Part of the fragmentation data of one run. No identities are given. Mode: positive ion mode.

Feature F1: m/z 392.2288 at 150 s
97.1266 (22), 99.0396 (31), 113.0547 (24), 115.0444 (19), 157.0710 (31), 320.2382 (45), 348.3065 (21), 357.2302 (36), 374.2692 (67), 375.1698 (100)

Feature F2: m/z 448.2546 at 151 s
99.0249 (17), 115.0692 (16), 123.0472 (22), 157.0326 (18), 169.0734 (28), 318.2029 (42), 413.1244 (32), 430.3838 (28), 431.2093 (100), 448.2533 (25)

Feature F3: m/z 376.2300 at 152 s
97.0966 (15), 99.0677 (45), 111.0969 (9), 113.0745 (10), 115.1385 (9), 157.0725 (56), 169.0536 (9), 341.1461 (42), 358.3000 (18), 359.2322 (100)

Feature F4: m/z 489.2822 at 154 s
97.0651 (49), 123.0422 (82), 123.0807 (59), 133.0855 (76), 169.0864 (47), 262.9813 (44), 324.9905 (100), 335.1148 (49), 338.9681 (63), 431.2780 (39)

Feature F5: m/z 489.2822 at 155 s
359.3502 (29), 401.2209 (26), 407.1720 (38), 429.1842 (58), 431.2075 (27), 445.3508 (14), 454.3151 (25), 471.1925 (100), 472.2825 (88), 480.8427 (94)

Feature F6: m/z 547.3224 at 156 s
417.2150 (51), 459.2285 (24), 465.1507 (21), 487.0879 (69), 489.2339 (23), 503.1033 (24), 512.2974 (24), 528.6832 (42), 529.4469 (100), 530.3110 (61)

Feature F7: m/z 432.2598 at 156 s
97.0648 (79), 98.9844 (69), 99.0435 (64), 111.0810 (50), 113.0598 (100), 115.0750 (55), 123.0806 (50), 256.9655 (74), 319.1142 (71), 373.1657 (54)

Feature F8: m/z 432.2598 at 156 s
303.1179 (13), 333.1732 (14), 345.2574 (16), 351.1408 (24), 373.1213 (41), 375.2439 (11), 389.2005 (13), 398.2515 (14), 415.1485 (75), 416.2486 (100)

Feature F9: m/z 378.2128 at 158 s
97.0528 (29), 99.0376 (62), 111.0770 (25), 113.0894 (33), 115.0766 (33), 123.0690 (23), 141.0997 (38), 157.0399 (45), 360.2449 (51), 361.1689 (100)

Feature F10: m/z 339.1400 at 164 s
209.1243 (49), 225.1460 (16), 235.1091 (14), 239.1234 (16), 251.0829 (41), 277.3082 (15), 279.1199 (91), 281.0543 (16), 293.2042 (25), 321.1490 (100)

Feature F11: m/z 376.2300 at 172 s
99.0336 (30), 113.0242 (11), 157.0568 (47), 299.0616 (13), 313.2077 (11), 331.2557 (13), 341.0629 (56), 358.3918 (27), 359.2032 (100), 376.2279 (20)

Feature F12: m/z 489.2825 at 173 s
359.2867 (16), 369.2210 (19), 401.2762 (21), 429.1281 (29), 443.2680 (19), 445.2554 (13), 454.2606 (26), 471.1504 (100), 472.1733 (98), 480.8817 (91)

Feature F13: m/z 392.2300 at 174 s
97.0587 (21), 99.0741 (27), 113.0121 (26), 127.0941 (14), 149.0942 (11), 157.0544 (37), 329.1870 (21), 357.1549 (41), 374.4287 (64), 375.1881 (100)

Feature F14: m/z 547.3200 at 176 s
417.2267 (46), 449.1362 (17), 459.2973 (25), 470.5757 (19), 487.2044 (30), 489.1427 (26), 512.3242 (28), 528.5038 (45), 529.3722 (100), 530.2826 (61)

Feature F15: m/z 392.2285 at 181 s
97.0648 (20), 99.0573 (30), 113.0298 (26), 123.0741 (15), 157.0989 (26), 329.2475 (14), 332.0833 (15), 357.2137 (37), 374.3179 (58), 375.2086 (100)

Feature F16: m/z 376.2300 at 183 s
97.0589 (11), 99.0357 (33), 113.1008 (9), 123.1516 (8), 157.0571 (50), 313.1447 (8), 331.2082 (11), 341.1339 (41), 358.1293 (19), 359.1632 (100)

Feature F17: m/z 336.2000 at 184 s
115.0766 (15), 123.1476 (11), 248.3064 (10), 276.2316 (11), 278.3311 (12), 290.2550 (13), 300.2848 (9), 301.2031 (10), 318.2175 (100), 319.1148 (52)

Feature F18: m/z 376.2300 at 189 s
97.0478 (10), 99.0472 (36), 113.0324 (14), 157.0598 (55), 169.0933 (9), 246.1641 (8), 331.0635 (14), 341.1790 (48), 358.3177 (23), 359.1893 (100)

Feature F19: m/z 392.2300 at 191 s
97.0085 (17), 99.0322 (28), 113.0356 (30), 123.0368 (14), 157.1569 (24), 329.2842 (14), 346.9499 (16), 357.1814 (35), 374.2640 (49), 375.1439 (100)

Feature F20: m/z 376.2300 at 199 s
97.1107 (11), 99.0266 (37), 111.1436 (8), 113.1013 (9), 157.0487 (51), 169.0754 (12), 331.2913 (10), 341.2033 (44), 358.3506 (18), 359.1757 (100)

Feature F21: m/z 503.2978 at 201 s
264.2909 (23), 373.3097 (29), 404.9105 (24), 443.2731 (26), 445.2840 (27), 457.2696 (19), 458.4602 (20), 468.3006 (23), 485.3028 (100), 486.2656 (84)

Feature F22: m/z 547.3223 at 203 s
417.2058 (41), 449.1518 (25), 459.4012 (17), 487.0821 (39), 489.3464 (18), 503.3044 (16), 512.3839 (40), 528.6185 (34), 529.3676 (100), 530.2757 (71)

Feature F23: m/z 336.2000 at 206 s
113.1079 (12), 115.1174 (11), 123.0381 (18), 276.2513 (24), 290.1955 (9), 294.3427 (11), 300.3121 (8), 301.2712 (9), 318.2493 (100), 319.2502 (67)

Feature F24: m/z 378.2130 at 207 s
97.0705 (34), 99.0606 (41), 101.1106 (31), 111.1016 (21), 115.1363 (39), 141.0652 (24), 157.1102 (41), 343.1868 (31), 360.2556 (58), 361.1812 (100)

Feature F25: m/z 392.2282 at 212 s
113.1171 (26), 115.0455 (19), 125.0277 (12), 157.0838 (33), 171.1880 (14), 329.3282 (15), 357.1469 (38), 373.3411 (11), 374.2578 (61), 375.1622 (100)

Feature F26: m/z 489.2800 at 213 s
359.2156 (15), 391.0669 (13), 429.3554 (15), 431.2720 (15), 443.3593 (11), 445.3603 (10), 454.3502 (25), 471.3363 (100), 472.3276 (84), 480.8638 (70)

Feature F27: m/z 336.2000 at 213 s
97.0649 (94), 99.0438 (55), 101.0598 (60), 113.0609 (37), 115.0763 (49), 123.0801 (56), 131.0709 (59), 235.8281 (38), 248.2069 (48), 318.2078 (100)

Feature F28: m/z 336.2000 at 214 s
101.0992 (13), 115.1527 (15), 123.0823 (11), 248.2992 (11), 278.2370 (10), 294.2480 (12), 300.1879 (14), 301.2171 (17), 318.2111 (100), 319.1831 (59)

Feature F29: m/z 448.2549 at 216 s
99.0126 (18), 115.1330 (18), 157.1092 (19), 169.1042 (22), 318.1992 (35), 371.1641 (16), 385.2038 (18), 413.1898 (32), 430.1511 (33), 431.2134 (100)

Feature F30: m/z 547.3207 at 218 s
417.2675 (39), 449.0961 (13), 473.3256 (13), 487.2565 (28), 489.2911 (18), 512.2817 (24), 528.7183 (40), 529.4331 (80), 530.3077 (53), 547.3253 (100)

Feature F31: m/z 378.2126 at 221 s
97.0735 (42), 99.0901 (66), 113.1286 (37), 115.1373 (41), 123.1334 (27), 157.0328 (61), 248.2126 (29), 343.1049 (47), 360.3206 (85), 361.1998 (100)

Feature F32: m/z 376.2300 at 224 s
97.0535 (10), 99.0916 (32), 113.0612 (10), 157.0876 (45), 169.1393 (7), 299.1092 (6), 313.2314 (6), 331.2698 (10), 341.2975 (35), 359.2233 (100)

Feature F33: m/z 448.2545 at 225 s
99.0865 (15), 115.1245 (15), 123.1219 (15), 157.0548 (17), 169.1190 (22), 318.1397 (26), 403.2096 (19), 413.0599 (36), 430.4613 (27), 431.2027 (100)

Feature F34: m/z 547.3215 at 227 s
309.1254 (11), 417.3174 (47), 449.1327 (11), 487.1788 (28), 489.3230 (28), 512.3612 (28), 528.6832 (47), 529.4233 (90), 530.3011 (65), 547.3265 (100)

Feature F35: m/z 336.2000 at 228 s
97.0651 (60), 99.0435 (54), 101.0595 (91), 123.0808 (80), 131.0697 (50), 137.0965 (58), 138.0900 (60), 276.1249 (60), 318.2068 (98), 318.2495 (100)

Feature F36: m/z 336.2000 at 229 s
99.1091 (14), 113.1028 (12), 115.0843 (23), 248.2800 (16), 278.2580 (13), 290.2398 (14), 300.2252 (12), 301.1057 (12), 318.2039 (100), 319.1367 (60)

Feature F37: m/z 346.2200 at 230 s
113.1434 (7), 283.0995 (7), 295.2217 (6), 301.1364 (13), 311.1865 (6), 328.3195 (12), 329.1866 (100)

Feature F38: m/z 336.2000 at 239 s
95.0852 (49), 97.0648 (86), 99.0444 (81), 113.0606 (58), 115.0754 (53), 123.0809 (100), 141.0902 (46), 313.7468 (47), 318.1660 (49), 318.2101 (77)

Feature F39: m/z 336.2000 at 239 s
95.0846 (8), 97.0672 (17), 115.0580 (16), 123.0612 (8), 157.1689 (11), 276.3288 (12), 290.2603 (7), 301.2382 (14), 318.1868 (100), 319.1263 (58)

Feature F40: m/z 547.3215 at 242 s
417.2385 (54), 449.0750 (24), 459.2132 (19), 487.1943 (26), 489.2700 (22), 511.3077 (13), 512.3025 (32), 528.7874 (62), 529.5387 (100), 530.3381 (56)

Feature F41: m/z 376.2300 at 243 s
97.0345 (12), 99.0298 (39), 113.0311 (9), 115.0531 (8), 123.0086 (8), 157.0319 (55), 331.2067 (9), 341.0739 (42), 358.3099 (23), 359.1549 (100)

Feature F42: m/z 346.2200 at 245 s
99.1271 (4), 113.0054 (7), 269.0258 (7), 283.2598 (5), 295.2512 (7), 301.2926 (7), 311.2493 (12), 328.3171 (13), 329.1553 (100)

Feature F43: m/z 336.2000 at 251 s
113.1067 (12), 115.0678 (14), 123.0897 (12), 157.1005 (12), 222.1915 (14), 276.2123 (17), 278.2310 (14), 301.1798 (17), 318.2126 (100), 319.1960 (71)

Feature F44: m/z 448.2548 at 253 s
99.0858 (17), 109.0292 (14), 115.1117 (20), 157.0330 (15), 169.0438 (27), 318.0928 (40), 413.2356 (32), 430.4303 (45), 431.2078 (100), 448.2595 (23)

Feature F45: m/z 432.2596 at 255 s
99.0553 (4), 113.0398 (5), 157.0827 (5), 302.1792 (6), 355.1952 (5), 381.1954 (5), 397.2325 (16), 414.4248 (8), 415.2614 (100)

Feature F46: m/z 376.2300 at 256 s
97.0633 (12), 99.0687 (41), 111.1225 (7), 113.0373 (12), 115.1371 (7), 123.1135 (7), 157.0585 (53), 299.0619 (8), 341.1836 (49), 359.1882 (100)

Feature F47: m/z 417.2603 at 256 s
99.1378 (9), 112.9712 (6), 123.1154 (6), 157.1136 (10), 341.1324 (16), 355.2690 (6), 373.2423 (7), 383.1989 (25), 400.4014 (18), 401.2256 (100)

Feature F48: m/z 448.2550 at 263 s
97.0722 (15), 99.0046 (19), 114.9790 (20), 157.0005 (20), 169.0447 (30), 318.1271 (39), 403.2338 (16), 413.1635 (30), 430.3388 (36), 431.2333 (100)

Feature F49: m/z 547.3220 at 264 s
417.2302 (46), 449.1340 (18), 459.3221 (13), 470.3198 (13), 487.0803 (30), 489.2539 (16), 512.3616 (39), 528.7063 (50), 529.3871 (92), 530.2488 (100)

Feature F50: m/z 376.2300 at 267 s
97.0323 (14), 99.0261 (39), 111.0717 (7), 112.9690 (8), 123.0506 (7), 157.0627 (44), 299.1391 (8), 341.1223 (39), 358.3994 (22), 359.1939 (100)

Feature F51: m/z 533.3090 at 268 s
403.2578 (36), 434.9967 (14), 445.2524 (13), 473.3266 (35), 475.2864 (25), 489.2779 (19), 498.1593 (16), 515.2251 (100), 516.2640 (60), 524.7206 (71)

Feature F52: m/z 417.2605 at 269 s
97.1231 (8), 99.0499 (10), 113.1264 (6), 157.1382 (6), 341.2215 (12), 355.2806 (7), 373.2913 (6), 383.1396 (28), 400.1487 (17), 401.2140 (100)

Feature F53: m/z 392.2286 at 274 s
97.0891 (18), 99.0773 (30), 113.0663 (23), 115.1260 (13), 157.0088 (26), 262.1826 (15), 332.2921 (14), 357.1608 (42), 374.2723 (50), 375.1509 (100)

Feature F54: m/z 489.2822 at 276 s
359.2284 (15), 401.2620 (22), 429.2821 (30), 431.2042 (19), 443.3127 (14), 453.4181 (18), 454.3814 (22), 471.2916 (100), 472.2614 (84), 480.7502 (62)

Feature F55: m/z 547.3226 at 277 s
417.2649 (46), 459.2419 (11), 487.1752 (19), 489.2229 (15), 503.4484 (11), 512.2733 (25), 528.6509 (30), 529.3622 (76), 530.3013 (61), 547.3253 (100)

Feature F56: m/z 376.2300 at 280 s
97.0721 (12), 99.0222 (32), 113.1335 (7), 123.1234 (7), 157.0371 (46), 169.0151 (9), 299.1072 (8), 341.1609 (33), 359.0102 (100), 376.2325 (15)

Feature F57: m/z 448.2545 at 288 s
99.0946 (15), 115.0918 (12), 123.0944 (14), 157.1246 (14), 169.0801 (23), 318.2343 (36), 403.0981 (24), 413.2682 (27), 430.3595 (25), 431.2170 (100)

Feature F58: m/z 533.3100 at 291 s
403.2342 (33), 435.1357 (13), 473.2573 (39), 475.2833 (22), 487.4941 (13), 497.4432 (19), 498.3913 (33), 515.2382 (100), 516.3330 (77), 524.7972 (49)

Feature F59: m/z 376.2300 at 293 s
97.0533 (11), 99.0310 (40), 113.0545 (9), 157.0389 (53), 169.1479 (7), 299.0514 (9), 331.1631 (7), 341.1847 (33), 358.3559 (21), 359.1927 (100)

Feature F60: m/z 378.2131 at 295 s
96.9761 (57), 99.0789 (77), 111.0654 (34), 115.0525 (57), 123.1501 (41), 157.1360 (51), 248.2363 (34), 360.2144 (100), 361.1807 (92), 378.2086 (85)

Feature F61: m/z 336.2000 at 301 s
95.1275 (10), 99.1024 (9), 100.9690 (14), 115.1160 (19), 164.1335 (8), 276.2237 (10), 278.1562 (9), 290.3394 (12), 318.1781 (100), 319.1359 (52)

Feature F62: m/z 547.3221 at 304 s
417.2441 (26), 459.3268 (12), 473.3343 (7), 487.2754 (18), 489.3131 (13), 503.3298 (9), 511.3860 (11), 512.3396 (19), 529.2767 (100), 530.3518 (48)

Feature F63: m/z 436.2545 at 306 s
99.0450 (38), 113.1199 (20), 123.0674 (19), 157.0546 (42), 376.3311 (19), 401.2554 (32), 417.3637 (41), 418.3516 (100), 419.3247 (84), 436.2610 (72)

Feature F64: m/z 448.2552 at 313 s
99.1263 (19), 115.0617 (17), 123.1505 (15), 157.0246 (17), 169.0929 (27), 318.2022 (42), 403.2886 (39), 413.3305 (30), 430.5289 (45), 431.2641 (100)

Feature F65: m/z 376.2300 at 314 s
97.0550 (12), 99.0166 (39), 113.0355 (9), 115.0910 (7), 157.0666 (53), 299.1571 (10), 313.1533 (6), 341.0828 (40), 358.3804 (27), 359.1724 (100)

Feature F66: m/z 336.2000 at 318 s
97.0634 (8), 123.1084 (8), 131.1214 (8), 204.1834 (9), 248.2872 (9), 276.2195 (17), 278.2741 (8), 301.2152 (9), 318.2202 (100), 319.1642 (52)

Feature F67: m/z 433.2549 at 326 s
97.1127 (12), 99.0321 (16), 123.0987 (13), 157.0847 (21), 304.1628 (14), 371.0979 (13), 399.2019 (32), 415.3606 (18), 416.4115 (46), 417.2037 (100)

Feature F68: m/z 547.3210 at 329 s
417.1040 (28), 459.3308 (16), 487.2449 (17), 489.2969 (10), 511.3456 (10), 512.3252 (16), 528.6214 (27), 529.3936 (79), 530.2984 (64), 547.3262 (100)

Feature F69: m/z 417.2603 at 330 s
97.0542 (6), 99.0247 (10), 113.0197 (6), 157.0408 (8), 341.1406 (17), 355.2072 (7), 373.2576 (11), 383.1812 (26), 400.4787 (26), 401.2236 (100)

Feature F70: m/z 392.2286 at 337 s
97.0529 (19), 99.1107 (22), 113.0963 (27), 115.1368 (15), 157.0623 (24), 262.1319 (12), 357.0330 (31), 373.2999 (16), 374.2417 (62), 375.1489 (100)

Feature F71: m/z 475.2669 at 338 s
113.0082 (9), 123.0418 (8), 346.3099 (11), 399.3279 (9), 416.3270 (7), 420.2631 (17), 441.2484 (17), 457.3521 (10), 458.3316 (20), 459.2616 (100)

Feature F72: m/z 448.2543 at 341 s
99.0762 (16), 123.0698 (16), 169.0924 (24), 318.2315 (31), 371.2397 (15), 403.2510 (36), 413.1779 (37), 429.3911 (17), 430.4467 (37), 431.2528 (100)

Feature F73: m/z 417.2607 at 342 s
99.0554 (10), 123.0884 (8), 157.0130 (10), 341.0948 (11), 355.1210 (9), 358.2174 (9), 373.2358 (11), 383.2465 (28), 400.4787 (26), 401.2139 (100)

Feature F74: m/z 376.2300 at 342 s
99.0231 (40), 112.9978 (10), 123.1107 (9), 157.0279 (54), 169.1245 (8), 299.2007 (8), 313.2286 (8), 341.1431 (37), 358.3559 (24), 359.1835 (100)

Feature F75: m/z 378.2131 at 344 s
97.0607 (42), 99.0292 (54), 101.0604 (38), 111.0691 (32), 113.0527 (37), 115.1337 (52), 157.0798 (46), 248.2516 (38), 360.3829 (82), 361.1805 (100)

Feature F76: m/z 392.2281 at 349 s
97.0374 (17), 98.9766 (25), 113.0712 (23), 115.1150 (13), 157.0844 (17), 329.2690 (14), 357.0616 (37), 373.3891 (18), 374.2807 (65), 375.1573 (100)

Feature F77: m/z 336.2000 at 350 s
97.0667 (8), 99.1359 (8), 115.0736 (10), 123.1294 (18), 248.2022 (9), 276.0971 (19), 278.2014 (9), 318.2516 (100), 319.1798 (34), 336.1980 (72)

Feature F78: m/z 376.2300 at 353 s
97.1000 (12), 99.0249 (40), 111.0797 (7), 115.0468 (7), 123.0972 (7), 157.0625 (50), 316.1982 (7), 341.1755 (35), 358.3865 (26), 359.1866 (100)

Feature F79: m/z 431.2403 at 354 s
99.0262 (5), 113.1085 (6), 157.0305 (4), 171.0244 (5), 355.1232 (4), 381.3140 (4), 387.2244 (5), 397.1784 (14), 414.3973 (11), 415.2369 (100)

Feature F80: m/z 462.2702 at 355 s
99.0166 (12), 157.1273 (15), 169.0867 (10), 332.2363 (9), 384.9815 (9), 399.3224 (8), 427.1710 (43), 443.5161 (13), 444.5396 (45), 445.2630 (100)

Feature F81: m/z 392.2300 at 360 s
97.0306 (24), 99.0635 (31), 113.0203 (30), 115.1006 (12), 123.0973 (14), 157.0554 (28), 357.2024 (34), 373.2894 (24), 374.3574 (98), 375.1829 (100)

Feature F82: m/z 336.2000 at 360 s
97.0646 (61), 101.0598 (40), 109.1015 (40), 113.0583 (55), 123.0807 (100), 138.0925 (47), 159.0258 (33), 227.9727 (37), 318.2152 (96)

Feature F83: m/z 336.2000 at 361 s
97.0634 (13), 99.0679 (8), 115.1066 (10), 164.0770 (7), 276.1906 (12), 278.0978 (11), 300.2392 (12), 301.2865 (14), 318.2440 (100), 319.1987 (43)

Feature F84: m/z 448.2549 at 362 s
97.0848 (13), 109.1421 (13), 113.1444 (15), 169.0699 (24), 318.1900 (28), 403.2258 (33), 413.1943 (25), 429.4216 (14), 430.3193 (27), 431.2435 (100)

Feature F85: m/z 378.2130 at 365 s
97.0998 (48), 99.0358 (60), 113.0530 (30), 115.0688 (44), 123.1214 (29), 141.1525 (25), 157.0452 (53), 248.1335 (33), 360.3671 (100), 361.2055 (96)

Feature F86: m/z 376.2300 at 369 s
97.0818 (13), 99.0687 (43), 115.0490 (9), 123.0823 (8), 157.0740 (55), 299.2324 (10), 341.0962 (46), 357.3580 (10), 358.4359 (30), 359.2186 (100)

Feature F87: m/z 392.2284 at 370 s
97.1273 (19), 99.0951 (26), 113.1223 (26), 115.1187 (15), 149.1276 (22), 157.1829 (35), 280.2008 (20), 357.2439 (39), 374.3707 (96), 375.2279 (100)

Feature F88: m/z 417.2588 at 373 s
97.0596 (8), 99.0405 (12), 123.1572 (7), 157.1241 (9), 341.1030 (12), 355.2820 (8), 373.4159 (6), 383.1266 (26), 400.4454 (27), 401.2538 (100)

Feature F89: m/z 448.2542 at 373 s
99.0503 (16), 115.0793 (16), 157.0878 (14), 169.0595 (23), 318.2085 (35), 403.2369 (38), 413.2193 (31), 429.3314 (18), 430.2650 (35), 431.2080 (100)

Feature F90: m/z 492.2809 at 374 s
111.0452 (12), 123.0771 (18), 157.0122 (22), 362.1701 (40), 432.2432 (29), 457.2979 (23), 473.4051 (28), 474.3955 (100), 475.2598 (72), 483.7474 (21)

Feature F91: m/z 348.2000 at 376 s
113.0913 (10), 123.1189 (12), 169.1514 (8), 285.0474 (8), 288.2689 (9), 312.3061 (11), 313.2123 (24), 329.2928 (8), 330.2754 (56), 331.2460 (100)

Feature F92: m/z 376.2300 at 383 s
97.1058 (11), 99.0339 (34), 113.0724 (8), 157.0326 (49), 299.1214 (8), 312.9872 (7), 316.2381 (8), 341.2618 (35), 358.3396 (26), 359.1808 (100)

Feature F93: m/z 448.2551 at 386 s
99.0354 (18), 141.0331 (19), 157.0444 (17), 169.0333 (28), 318.1858 (32), 403.2155 (44), 413.1654 (30), 429.3310 (19), 430.3908 (43), 431.2411 (100)

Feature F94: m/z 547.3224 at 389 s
417.3220 (21), 459.2255 (9), 487.2598 (21), 489.2868 (16), 501.4055 (9), 511.3848 (13), 512.3289 (9), 528.6276 (34), 529.4333 (100), 530.3661 (63)

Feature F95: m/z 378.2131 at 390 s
97.1176 (48), 99.1005 (72), 113.0942 (42), 115.0211 (57), 123.0209 (39), 141.0219 (37), 157.1393 (55), 248.1477 (46), 360.2548 (100), 361.2140 (84)

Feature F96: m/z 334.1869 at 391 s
97.1230 (42), 113.1006 (27), 115.1293 (25), 123.1139 (18), 149.0308 (25), 169.1624 (30), 171.0768 (23), 299.1059 (20), 316.2735 (62), 317.1287 (100)

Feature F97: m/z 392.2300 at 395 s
97.1285 (19), 99.0605 (32), 113.0623 (31), 123.1261 (16), 149.0340 (17), 157.0510 (26), 357.0514 (45), 373.4339 (26), 374.3336 (77), 375.2619 (100)

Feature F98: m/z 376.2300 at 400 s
97.0407 (10), 99.0066 (40), 113.0323 (9), 157.0813 (56), 169.1471 (8), 316.1364 (8), 341.0926 (42), 357.2839 (11), 358.2582 (34), 359.1656 (100)

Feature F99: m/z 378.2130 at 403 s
97.0574 (42), 99.1344 (47), 111.1239 (26), 115.0573 (48), 123.0416 (27), 141.1142 (26), 157.0266 (41), 248.1495 (35), 360.2572 (100), 361.2738 (99)

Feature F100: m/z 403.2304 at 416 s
273.1158 (7), 283.2897 (15), 284.3085 (5), 329.1476 (100), 343.0877 (5), 361.3004 (12), 384.3641 (4), 385.3682 (26), 386.2615 (12)

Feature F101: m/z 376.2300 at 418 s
97.0422 (12), 99.0009 (35), 113.0533 (10), 157.0589 (50), 169.0257 (10), 316.1628 (9), 341.1588 (47), 357.3429 (9), 358.3467 (36), 359.1707 (100)

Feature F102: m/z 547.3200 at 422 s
417.2841 (17), 459.3654 (16), 487.2117 (20), 489.3261 (13), 501.4445 (8), 511.4206 (9), 512.2924 (11), 528.7839 (34), 529.5172 (100), 530.3813 (61)

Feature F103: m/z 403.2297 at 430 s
273.0656 (8), 283.2824 (20), 284.2893 (9), 329.1584 (100), 343.2864 (6), 361.2726 (13), 385.3310 (30), 386.2215 (11)

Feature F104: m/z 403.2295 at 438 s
146.1937 (5), 273.0323 (7), 283.2831 (33), 284.3109 (9), 329.1180 (100), 345.1626 (4), 357.3438 (5), 361.2032 (8), 385.2908 (32), 386.3377 (16)

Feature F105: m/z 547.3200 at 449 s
417.1524 (18), 459.3498 (17), 487.2313 (23), 489.2928 (11), 503.2694 (9), 511.3289 (12), 528.6015 (18), 529.4269 (92), 530.3131 (60), 547.3205 (100)

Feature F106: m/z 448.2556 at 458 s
113.0018 (18), 115.1097 (24), 141.1423 (24), 169.0759 (29), 318.2415 (36), 403.0889 (55), 413.2839 (36), 429.4415 (19), 430.4387 (49), 431.2070 (100)

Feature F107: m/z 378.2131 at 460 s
97.0939 (48), 113.0401 (32), 141.0806 (38), 157.0821 (78), 195.2133 (37), 248.2048 (32), 318.2714 (30), 359.3719 (32), 360.3061 (100), 361.1873 (95)

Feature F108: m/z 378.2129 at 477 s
97.0576 (46), 99.0238 (68), 115.1284 (37), 123.0327 (26), 141.1459 (34), 157.0283 (52), 195.1971 (29), 343.1974 (30), 360.2788 (99), 361.2397 (100)

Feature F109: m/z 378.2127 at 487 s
99.1116 (48), 113.0617 (38), 115.0328 (31), 141.0325 (23), 157.1189 (60), 248.2308 (38), 318.1584 (27), 343.1508 (33), 360.2543 (100), 361.1847 (81)

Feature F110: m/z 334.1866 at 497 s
97.0627 (28), 109.1083 (18), 115.0817 (22), 149.1005 (20), 169.1587 (18), 171.1440 (21), 215.2458 (19), 299.2014 (23), 316.2147 (65), 317.2294 (100)

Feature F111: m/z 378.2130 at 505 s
97.1360 (31), 99.0826 (65), 101.1206 (26), 111.1084 (25), 113.0699 (31), 115.0693 (47), 141.0957 (37), 157.0205 (33), 360.3584 (100), 361.1704 (84)

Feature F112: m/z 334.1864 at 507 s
101.0267 (36), 113.0418 (31), 115.0740 (24), 157.1319 (27), 167.0857 (22), 169.1020 (32), 171.0954 (26), 215.2517 (21), 316.1820 (60), 317.1429 (100)

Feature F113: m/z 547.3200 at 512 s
417.2903 (22), 459.4666 (20), 487.2206 (25), 501.4598 (13), 503.3956 (11), 511.4230 (10), 512.2979 (22), 528.7363 (36), 529.4651 (100), 530.4014 (63)

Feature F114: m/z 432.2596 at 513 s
303.3154 (9), 345.2143 (11), 373.1605 (19), 375.3152 (15), 387.3166 (12), 397.3228 (15), 398.2723 (13), 414.3253 (10), 415.3603 (100), 416.2722 (90)

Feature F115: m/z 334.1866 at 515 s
97.1133 (25), 99.0843 (22), 113.1383 (20), 115.1347 (22), 157.1138 (27), 171.1622 (35), 215.2245 (27), 299.2213 (21), 316.1951 (81), 317.1752 (100)

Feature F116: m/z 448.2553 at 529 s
99.0752 (17), 123.0529 (14), 157.0350 (16), 169.0545 (24), 318.2259 (26), 371.2903 (19), 403.2603 (39), 413.2180 (27), 430.3788 (42), 431.2512 (100)

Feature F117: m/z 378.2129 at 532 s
99.0598 (39), 113.0914 (31), 115.1459 (41), 123.1230 (37), 157.1087 (44), 248.2527 (32), 318.1953 (46), 343.1688 (31), 360.2780 (100), 361.1606 (93)

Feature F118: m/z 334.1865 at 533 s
99.1158 (25), 101.0396 (31), 113.1055 (26), 123.1571 (21), 157.1350 (20), 167.0909 (23), 169.1461 (20), 171.0811 (31), 316.2437 (46), 317.1754 (100)

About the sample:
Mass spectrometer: LTQ Velos ETD
Method: LC-MS/MS lipidomics positive mode
Run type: blank
Data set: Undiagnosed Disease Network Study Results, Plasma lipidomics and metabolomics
